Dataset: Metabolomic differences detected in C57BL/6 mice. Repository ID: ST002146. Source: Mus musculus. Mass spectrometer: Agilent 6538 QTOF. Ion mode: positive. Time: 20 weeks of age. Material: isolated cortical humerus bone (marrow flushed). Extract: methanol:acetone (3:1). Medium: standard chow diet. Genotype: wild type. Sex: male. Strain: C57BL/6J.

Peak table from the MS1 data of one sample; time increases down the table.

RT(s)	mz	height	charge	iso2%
222	574.599	1.6e3	-	-
222	604.549	1.5e3	-	-
224	242.077	8.1e3	-	-
224	650.426	6.4e3	-	-
224	226.100	4.0e3	-	-
224	276.048	3.9e3	-	-
224	458.682	1.7e3	-	-
224	708.485	1.4e3	-	-
225	266.840	2.4e3	-	-
225	658.558	1.6e3	-	-
225	372.722	1.6e3	-	-
225	428.688	1.5e3	-	-
225	530.623	1.5e3	-	-
225	287.985	1.4e3	-	-
226	188.031	5.2e3	-	-
226	245.176	5.2e3	-	-
226	152.055	5.0e3	-	-
226	285.988	3.5e3	-	-
226	300.000	2.7e3	-	-
226	265.207	1.9e3	-	-
226	182.113	1.4e3	-	-
228	270.014	4.9e3	-	-
228	174.015	3.5e3	-	-
228	340.002	2.6e3	-	-
228	254.039	1.6e3	-	-
229	603.335	1.9e3	-	-
229	816.453	1.4e3	-	-
230	1169.663	5.3e3	1	36
230	271.972	2.6e3	-	-
230	324.028	1.7e3	-	-
230	139.914	1.4e3	-	-
232	596.325	9.4e3	2	-
232	604.318	6.0e3	2	-
232	588.343	5.8e3	2	-
232	694.448	5.0e3	-	-
232	178.140	2.2e3	-	-
232	456.688	2.1e3	-	-
232	440.710	2.1e3	-	-
232	775.366	2.0e3	-	-
232	602.328	2.0e3	-	-
